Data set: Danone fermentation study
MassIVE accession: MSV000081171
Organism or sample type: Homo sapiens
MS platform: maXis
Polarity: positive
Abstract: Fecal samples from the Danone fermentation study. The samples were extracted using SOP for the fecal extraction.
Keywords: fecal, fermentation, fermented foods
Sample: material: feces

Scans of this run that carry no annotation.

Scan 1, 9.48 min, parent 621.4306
621.4235/18
619.7492/18
619.4168/65
619.3683/47
619.2706/12
619.0798/100
618.7419/92
618.4084/27
618.0665/16
554.3718/15
525.3531/12
503.3162/14
467.3074/18
447.2904/13
437.2865/12
389.2551/12
380.2426/14
247.8334/31
233.1706/11
186.1240/15
185.1156/9
117.0898/13

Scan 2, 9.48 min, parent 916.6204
916.6251/100
914.6425/11
914.1487/11
913.6521/4
912.6190/7
894.6277/4
894.1138/7
893.6179/9
892.6220/4
853.5844/5
679.4589/5
621.4208/4
447.2982/4
445.2684/3
371.2473/3
360.2469/5
302.2078/7
273.1945/7
244.1680/5
226.9507/12
157.1191/4
117.0926/5

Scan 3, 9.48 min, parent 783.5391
783.5394/100
781.8877/10
781.5309/11
780.5328/7
780.2303/4
768.1859/4
765.5538/4
765.2009/7
764.8644/39
764.5297/45
764.1966/59
708.4554/5
554.3718/4
505.3370/4
264.1904/4
226.9538/8
157.1225/6
101.0989/4
87.0477/5

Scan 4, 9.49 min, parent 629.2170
629.2173/100
627.5361/1
621.5490/1
609.5335/1
563.4794/1
467.4045/1
438.3718/1
389.3254/1
380.3146/1
325.2859/1
267.2280/1
247.8746/2
244.2104/1
226.9959/1
186.1599/1
117.1144/1
115.0997/1

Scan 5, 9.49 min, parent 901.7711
901.7728/100
900.1294/1
899.7919/8
899.4362/2
899.2972/6
899.1248/1
881.4427/1
880.7790/2
880.2668/2
879.7722/6
879.2644/7
878.7692/8
873.2523/1
855.7601/1
850.2532/2
795.7068/1
389.3304/1
362.9902/1
298.2384/1
226.9967/3
158.9950/1
87.0607/2

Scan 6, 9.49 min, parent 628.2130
628.2117/100
621.5441/12
563.4897/9
505.4322/10
467.9045/6
447.3817/8
445.3647/5
409.3437/7
389.3268/8
331.2704/5
305.9304/6
286.9183/6
267.2303/8
247.2050/6
228.8612/6
226.9995/10
215.1907/6
186.1612/5
158.9944/5
157.1522/8
117.1145/10
99.1005/5

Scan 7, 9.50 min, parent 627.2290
625.5274/51
621.8856/54
621.5406/99
525.4551/53
505.4335/83
503.4119/57
467.3997/73
447.3759/58
409.8554/68
389.3222/95
331.2790/53
306.2605/47
247.8758/81
228.8642/59
226.9932/100
186.1593/51
175.1663/59
117.1137/90
99.1024/72
81.0464/47

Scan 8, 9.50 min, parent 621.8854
619.8606/22
619.5412/86
619.4871/40
619.1987/80
618.8666/100
505.4406/18
467.4085/10
447.3831/22
438.3841/13
409.3500/18
380.3182/15
331.2985/10
273.2396/15
267.2202/11
216.9638/10
186.1612/15
175.1678/19
157.1518/9
117.1133/17
115.1003/11
99.0994/11
81.0475/11

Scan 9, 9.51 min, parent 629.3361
629.3371/100
627.6840/1
621.6599/1
563.5906/1
505.5282/1
447.4595/1
409.4169/1
389.4011/1
380.3905/1
325.3439/1
305.9889/1
273.2937/1
267.2821/1
247.9243/1
227.0386/1
215.2270/1
186.1945/1
117.1356/1
99.1194/1

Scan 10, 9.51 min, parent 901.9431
901.9458/100
900.2679/1
899.9579/7
899.4714/5
899.2849/1
880.9191/1
880.4420/3
879.9470/3
879.4284/7
878.9330/9
856.4131/1
855.9270/1
849.8914/1
635.1292/1
371.3765/1
363.0695/2
359.3424/1
299.2628/1
227.0384/4
159.0228/2
87.0777/2
81.0623/2

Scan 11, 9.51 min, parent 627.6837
621.6508/81
603.6399/49
564.6088/38
563.5947/58
505.5272/79
467.4888/42
447.4655/100
438.9554/42
438.4535/73
371.3837/36
351.3613/46
325.6767/44
305.9915/38
273.2939/37
267.2808/77
247.9246/65
227.0399/42
215.2272/59
186.1961/99
117.1372/62
101.1330/38

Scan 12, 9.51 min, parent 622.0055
620.3210/11
619.9862/23
619.6536/45
619.6115/41
619.3198/87
618.9828/100
545.5726/9
505.5221/11
496.5224/10
467.9901/12
467.4934/14
447.4667/20
438.4613/9
409.4176/12
389.4003/11
380.3900/18
267.2812/14
247.9280/17
244.2615/13
117.1392/11
99.1188/14
81.0632/17

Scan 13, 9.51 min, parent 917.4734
917.4764/100
915.9680/9
915.9034/4
914.9877/7
914.4902/6
894.4583/11
893.9608/13
796.8656/4
795.8440/5
679.7328/5
622.6448/4
505.5277/7
389.4126/6
360.3848/6
331.3596/4
293.3163/4
273.2903/8
244.2600/4
233.2641/4
227.0391/5
117.1374/8
87.0781/4

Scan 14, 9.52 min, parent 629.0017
629.0017/100
563.5934/1
447.4615/1
389.4028/1
305.9907/1
267.2826/1
247.9234/1
227.0361/1
186.1967/1
117.1351/1
81.0620/1

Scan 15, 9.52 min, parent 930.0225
930.0258/100
920.9980/13
901.9397/13
855.9211/11
854.9146/11
853.9045/24
796.8501/14
795.8521/26
737.7894/24
680.7269/13
679.7189/26
621.6553/30
564.5939/17
563.5941/15
561.5839/14
506.5370/14
505.5337/29
447.4644/18
389.3981/13
331.3531/12
313.3167/12
227.0395/13

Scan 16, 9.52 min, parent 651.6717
649.6774/4
649.3663/3
648.6832/5
630.6948/3
630.5688/2
630.3409/8
630.0097/27
629.7767/2
629.6719/54
629.6074/2
629.3381/87
629.1500/4
629.0015/100
628.7330/2
628.6692/7
628.3270/3
623.3260/2
519.2282/2
338.2366/7
337.2340/54
252.9772/2
227.0371/2

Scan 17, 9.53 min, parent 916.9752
916.9736/100
914.9979/4
914.4935/4
913.9926/4
911.9712/4
894.9648/7
894.4593/5
893.9515/4
795.8505/4
737.7847/6
680.7216/4
679.7167/4
621.6606/5
563.5904/6
447.4623/4
273.2929/6
227.0384/9
175.1992/9
157.1857/5
117.1339/4
99.1195/6
87.0771/4

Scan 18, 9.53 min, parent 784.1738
784.1752/100
782.5075/6
782.1847/7
782.0789/2
781.8154/3
781.5138/2
781.4661/2
780.8170/7
766.1497/2
765.8159/3
765.4758/6
765.1512/19
764.8201/26
764.4825/19
748.6771/2
741.2942/2
525.5452/2
467.4970/4
409.4228/2
227.0386/4
159.0242/2
115.1206/2

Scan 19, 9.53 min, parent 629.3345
629.3352/100
627.6802/1
621.6550/1
563.5948/1
505.5214/1
496.5193/1
447.4620/1
331.3380/1
267.2791/1
248.2597/1
247.9240/1
186.1965/1
175.1987/1
117.1355/1
99.1195/1

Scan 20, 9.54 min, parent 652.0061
652.0112/2
649.6902/4
649.6594/3
648.9984/2
648.6790/3
648.3345/3
630.3297/6
630.0067/18
629.8682/3
629.7785/2
629.6699/56
629.3384/92
629.0007/100
628.6597/6
628.3290/6
594.3165/2
338.2385/11
337.2334/58
227.0342/2
159.0266/2
141.0141/2
91.0095/2

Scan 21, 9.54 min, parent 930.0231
930.0284/100
911.9706/15
902.4452/15
901.9480/16
854.9181/13
853.9139/18
851.8866/12
795.8427/19
738.7903/13
737.7822/15
679.7188/26
621.6547/34
564.5944/12
563.5955/26
506.5312/9
505.5294/17
447.4673/11
389.4007/10
371.3841/10
244.2543/11
227.0376/16
117.1364/17

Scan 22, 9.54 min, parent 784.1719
784.1716/100
782.5237/6
782.2009/3
781.8412/3
781.5078/4
780.8224/4
768.4883/2
765.8239/2
765.4769/4
765.1525/9
764.8235/18
764.4827/20
738.7841/3
737.7564/2
554.5792/3
545.5775/3
525.5396/3
467.4873/2
273.2944/2
227.0383/3
159.0215/4
87.0786/4

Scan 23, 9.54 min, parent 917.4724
917.4741/100
915.5068/4
914.9982/6
894.4626/7
893.9575/6
853.8979/4
795.8560/6
737.7826/4
680.7242/4
679.7191/7
563.5939/8
505.5326/6
447.4577/5
389.3950/5
302.8261/5
273.2931/5
244.2597/6
233.2616/7
227.0372/6
175.1985/5
157.1846/5
117.1346/8

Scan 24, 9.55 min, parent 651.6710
649.6945/2
649.0181/3
648.9600/1
648.6755/6
648.3502/3
648.0087/3
630.6628/2
630.3400/6
630.0034/25
629.6691/64
629.5142/1
629.3363/87
629.2268/1
629.1890/2
629.0001/100
628.6641/3
628.3286/3
448.0799/2
338.2365/9
337.2331/44
227.0350/2
159.0213/2

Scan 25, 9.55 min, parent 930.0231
930.0254/100
921.4935/13
911.9661/13
902.4410/12
853.9069/29
796.8566/17
795.8489/17
738.7872/13
737.7849/51
679.7236/30
622.6588/16
621.6559/18
563.5895/25
545.5713/12
506.5312/12
505.5293/34
447.4659/28
389.3996/22
313.3123/14
255.2522/11
227.0365/18
175.2003/12

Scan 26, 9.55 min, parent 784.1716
784.1740/100
782.5201/8
782.1804/5
781.8353/4
780.8231/2
766.1524/2
765.4813/3
765.1499/8
764.8219/14
764.6560/2
764.4873/10
764.1305/3
749.2837/2
612.6478/2
563.5782/2
505.5313/2
458.4819/2
406.4513/2
344.6956/3
229.2317/2
227.0389/3
81.0619/2

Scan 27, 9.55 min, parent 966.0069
966.0105/5
962.5193/3
962.0227/3
961.5176/3
934.5139/2
934.0012/9
933.5056/24
933.3264/2
933.0053/60
932.6092/3
932.5007/100
932.3824/3
932.1248/2
931.9979/94
931.8763/2
931.7396/2
931.5186/2
930.9927/2
431.0741/3
338.2389/2
337.2315/3
227.0380/9

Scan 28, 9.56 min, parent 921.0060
918.9807/9
918.4738/26
917.9747/65
917.4709/100
917.3957/8
916.9718/68
894.9646/10
894.4559/10
893.9673/12
795.8557/9
737.7837/9
679.7219/13
621.6473/14
563.5967/8
505.5298/8
447.4617/10
389.3964/12
273.2892/10
244.2629/13
215.2253/9
117.1350/11
115.1173/8

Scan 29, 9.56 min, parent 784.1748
784.1733/100
782.5279/5
782.3622/2
782.1704/5
781.8372/5
781.7616/2
781.5007/4
780.8226/2
765.8148/2
765.4868/4
765.1589/7
764.8185/8
764.4869/15
737.7738/2
505.5367/2
389.4064/2
383.4103/2
365.2782/1
305.9919/1
227.0391/3
217.0103/2
99.1195/2

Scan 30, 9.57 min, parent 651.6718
649.7038/2
649.6618/3
649.3532/5
649.0201/4
648.6874/10
648.6172/5
648.3505/5
648.0060/2
647.6772/2
630.6641/3
630.3439/13
630.1147/2
630.0016/19
629.6719/72
629.3363/100
629.2458/2
628.9998/88
628.6645/5
628.3307/4
338.2361/8
337.2353/50
227.0435/2

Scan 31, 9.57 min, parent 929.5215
929.5261/100
912.9766/13
911.9684/13
907.9625/10
854.9020/11
853.9091/17
796.8627/13
795.8489/22
738.7830/16
737.7833/39
679.7217/52
622.6603/14
621.6557/34
563.5963/20
505.5275/31
448.4657/10
447.4651/16
389.4006/21
331.3358/17
271.2537/12
175.2015/11
117.1363/11

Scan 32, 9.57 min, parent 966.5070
966.4979/4
963.0101/2
934.5073/2
934.0160/5
933.5056/23
933.4135/2
933.0015/55
932.9179/3
932.6155/2
932.5042/84
932.3864/3
932.1865/2
931.9995/100
931.9031/3
931.4789/5
930.9839/3
363.0554/2
353.0354/2
338.2437/2
337.2380/4
231.1885/2
227.0387/7

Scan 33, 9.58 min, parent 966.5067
966.5029/7
963.0555/2
962.5374/2
962.0213/3
935.0489/1
934.4993/3
934.0056/7
933.5100/20
933.3366/1
933.2908/2
933.0068/59
932.8792/2
932.5026/100
932.1570/1
931.9993/99
931.8810/2
931.4796/4
930.9781/4
567.1119/2
506.5346/1
337.2245/3
227.0372/9

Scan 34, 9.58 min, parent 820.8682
820.8657/100
818.8904/6
818.3945/5
817.1742/3
816.8715/6
812.8513/3
798.8734/4
798.3450/9
797.8417/6
786.3200/3
785.8209/4
783.8552/3
773.8181/3
766.8226/3
765.3536/4
765.1461/10
764.8232/14
764.4841/8
581.1461/3
353.0269/4
227.0314/5
159.0250/3

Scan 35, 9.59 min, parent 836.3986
836.3968/100
833.8828/16
833.4185/18
823.0872/9
784.5001/23
784.1711/35
783.8412/9
783.7877/10
783.4925/11
756.7831/9
703.1481/12
633.1875/12
567.1099/32
499.0881/12
447.4633/8
431.0933/12
363.0629/33
322.3582/9
295.0485/15
254.9730/8
227.0375/71
159.0249/17

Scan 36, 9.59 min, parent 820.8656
820.8696/100
818.8840/13
818.5402/5
818.3737/12
816.8992/4
798.8584/6
798.3596/8
797.8705/5
786.8364/4
786.3158/4
785.8199/5
765.4844/6
765.1529/7
764.8271/14
764.4907/8
763.7892/4
628.9921/4
516.0937/4
421.0444/5
244.0339/5
227.0377/9
159.0242/5

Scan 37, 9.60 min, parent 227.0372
227.0339/2
186.8875/2
159.0247/44
144.1572/2
109.0275/2
102.1284/2
92.0199/2
91.0119/100
87.0810/2
87.0543/3

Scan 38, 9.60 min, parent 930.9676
930.9772/100
928.9990/9
928.4880/5
921.0139/6
911.9779/5
909.4718/5
908.4686/8
901.9426/6
854.9240/5
853.9086/7
795.8499/10
738.7844/7
737.7861/10
680.7308/5
679.7202/17
621.6594/13
563.5871/6
505.5273/11
447.4609/18
389.3990/5
227.0372/7
99.1183/6

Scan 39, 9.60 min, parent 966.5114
966.5170/4
963.0217/3
962.5350/7
962.0308/8
961.5276/4
934.5114/3
934.0588/3
933.9919/3
933.5095/22
933.0037/60
932.8124/2
932.6814/3
932.5008/98
932.1714/2
932.0026/100
931.8817/3
931.4763/13
930.9822/10
365.2697/2
353.0343/2
337.2270/3
227.0387/8

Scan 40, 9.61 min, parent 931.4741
931.4818/100
929.5243/32
928.9901/6
928.5060/10
911.9725/3
908.9783/5
908.4725/6
907.9695/12
853.9205/6
795.8521/3
737.7761/5
680.7197/4
679.7119/6
621.6572/6
563.5948/7
505.5273/3
447.4620/6
389.4047/4
363.0662/3
227.0371/7
99.1180/3
87.0763/4

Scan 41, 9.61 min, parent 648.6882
648.6921/79
647.1788/12
647.0174/4
646.9234/4
646.6776/11
645.7110/4
630.3394/15
630.0067/27
629.6693/68
629.3350/100
629.1179/4
629.0013/100
628.6613/4
590.9753/4
516.0474/3
439.4718/3
338.3105/4
338.2371/8
337.2339/69
245.0430/4
244.0390/5
227.0414/8

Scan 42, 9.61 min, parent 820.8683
820.8693/100
819.1573/5
818.9539/6
818.8877/6
818.3716/7
818.0237/9
817.8766/8
817.3738/4
816.8874/5
801.8184/4
799.8884/6
798.8510/4
798.3486/7
797.8515/19
786.3032/4
785.8135/5
765.1612/10
764.7944/4
764.4859/21
269.1052/3
227.0402/11
159.0237/10

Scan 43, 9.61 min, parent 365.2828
363.3712/21
363.2793/4
363.2532/4
335.2687/5
305.2570/6
295.2008/4
252.9722/9
252.2004/6
243.1965/26
228.0432/13
227.0379/100
200.8203/9
186.1259/4
184.9570/8
177.0365/4
163.0603/11
161.0788/5
159.0247/73
130.0414/5
107.1244/7
93.0142/5
91.0107/36

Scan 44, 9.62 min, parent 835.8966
835.9008/100
833.9475/4
833.8834/5
833.4488/7
832.8475/5
832.5518/4
784.5038/4
784.1765/11
783.8304/10
758.3232/4
751.7443/3
629.0202/5
567.1114/7
431.0835/6
363.0591/4
314.3138/4
295.0520/6
240.2613/4
227.0396/27
197.1051/4
186.2014/4
159.0255/11

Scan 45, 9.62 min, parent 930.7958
930.7988/100
928.8229/6
928.3248/7
927.8110/2
909.2880/2
908.7791/2
908.3055/7
907.7885/4
878.7690/3
853.7387/2
795.6976/3
737.6351/3
679.5865/2
621.5316/2
563.4868/3
505.4276/2
447.3723/2
313.2593/2
233.2204/2
226.9946/6
117.1144/3
87.0610/3

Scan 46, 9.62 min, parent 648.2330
648.2327/100
646.5500/8
630.2208/5
629.8868/8
629.5526/18
629.2139/34
628.8815/47
505.4420/3
445.3703/2
438.3735/3
378.9666/2
338.1656/4
338.0836/2
337.1687/33
305.9272/3
248.2134/3
247.8770/4
226.9978/4
216.9693/2
215.1814/2
186.1616/2
117.1134/2

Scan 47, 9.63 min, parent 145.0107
145.0106/30
131.9859/11
123.9884/2
122.9924/1
121.9896/100
103.9766/3

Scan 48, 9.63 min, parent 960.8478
960.8487/100
958.8718/7
958.3714/5
958.2017/4
957.8533/6
957.3443/6
933.3346/11
932.8288/11
932.3231/47
932.2318/4
931.8220/61
931.7433/4
931.3032/23
930.7962/16
908.7823/4
907.7994/5
648.5955/3
362.9954/4
337.1687/3
313.2589/4
226.9968/17
216.9633/6

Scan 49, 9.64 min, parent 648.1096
648.1110/100
646.4393/5
630.1082/1
629.7677/2
629.4279/9
629.0979/21
628.7615/34
628.4337/2
380.2491/2
338.1061/3
337.1069/24
267.1792/1
255.1619/1
247.1659/1
226.9536/2
186.1282/2
81.0320/1

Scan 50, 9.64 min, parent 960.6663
960.6643/100
959.1506/2
958.9814/2
958.6849/6
958.1932/4
957.7310/2
957.6555/3
956.9833/2
933.1654/3
932.6463/8
932.1471/20
931.6431/26
931.5530/2
931.1265/13
930.6230/16
907.6246/2
879.1062/2
338.1076/2
337.1064/3
226.9535/8
216.9229/3
175.1371/2

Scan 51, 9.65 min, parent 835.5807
835.5782/100
833.5889/4
833.0934/6
832.9136/6
784.2093/10
783.8677/16
783.5343/13
783.1870/4
770.8655/4
704.6137/5
702.8591/6
608.4926/4
566.8958/5
525.8528/4
498.8984/5
430.9148/10
389.8523/4
389.2592/4
362.9286/13
294.9394/5
226.9515/44
158.9633/12

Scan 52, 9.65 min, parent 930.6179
930.6224/100
928.6464/10
928.1418/8
909.6266/1
909.1149/1
908.6258/4
908.1204/9
907.6253/8
884.6191/2
879.0790/2
878.5941/3
738.5181/1
679.4642/1
563.3831/1
556.8596/1
505.3438/1
447.2877/2
389.2584/2
313.2020/2
226.9541/4
184.8889/1
87.0428/2

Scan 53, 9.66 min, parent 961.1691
961.1724/100
959.6631/28
959.1822/4
959.1243/2
958.7012/4
958.6622/5
958.1984/3
957.9962/2
957.6725/3
957.1763/2
953.2277/2
933.1462/2
932.6595/5
932.1501/9
931.6390/13
931.3519/2
931.1232/12
930.6190/9
908.1185/1
679.4617/2
226.9504/8
216.9234/2

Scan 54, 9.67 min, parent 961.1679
961.1694/100
959.6621/23
959.5592/2
959.4966/1
959.1928/3
958.6948/4
958.2093/4
957.9941/2
957.6628/2
957.1830/2
933.1412/1
932.6373/2
932.1436/4
931.6377/7
931.1219/9
930.6158/8
911.6098/1
907.6281/1
337.1016/1
226.9506/2
158.9647/1
99.0788/1

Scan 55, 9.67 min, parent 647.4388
647.4373/100
629.4277/5
629.0955/10
628.7614/11
628.0817/7
525.3579/3
447.2932/4
371.2425/3
338.1082/4
337.1046/27
331.2240/3
329.1949/3
313.2053/3
273.1834/3
117.0928/4

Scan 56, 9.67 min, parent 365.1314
365.1365/100
363.2485/1
363.1609/1
300.9593/1
290.0940/1
257.0138/1
252.8796/1
243.1056/1
226.9521/4
197.9794/1
159.9742/1
158.9632/7
151.0779/1
129.9890/1
90.9770/12

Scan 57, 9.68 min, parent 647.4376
647.4345/100
640.7789/3
629.0930/4
628.7632/6
621.4100/4
563.3691/3
561.3523/3
505.3369/6
496.3294/2
447.2952/3
338.1017/2
337.1064/25
313.1985/3
306.2095/2
305.8707/3
267.1745/4
244.1673/4
233.1722/2
226.9520/2
175.1329/3
99.0826/4
81.0311/4

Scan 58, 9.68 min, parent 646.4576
644.7485/27
644.1719/20
629.1013/26
621.4312/25
619.4111/26
505.3417/22
496.3352/34
447.2953/41
438.2908/29
409.2668/19
389.2537/27
337.1058/100
331.2013/23
305.8857/24
267.1770/35
233.1750/23
175.1336/23
81.0310/58

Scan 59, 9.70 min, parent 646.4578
646.4636/27
641.4517/22
563.3753/26
467.3153/21
447.2944/22
438.2940/21
389.2552/42
337.1062/100
331.2113/23
325.2226/21
305.8763/29
273.1910/27
267.1783/47
248.1688/29
247.8296/45
244.1702/22
186.1260/31
175.1328/25
117.0912/26
99.0828/23
87.0469/22
81.0303/25

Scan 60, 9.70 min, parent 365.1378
365.1363/100
363.2472/3
363.1609/1
320.8675/1
243.0982/1
243.0478/1
241.2353/1
229.0081/1
226.9511/7
184.8946/1
162.0550/1
161.0274/1
159.9647/1
158.9652/6
106.0549/1
91.9811/1
90.9769/10
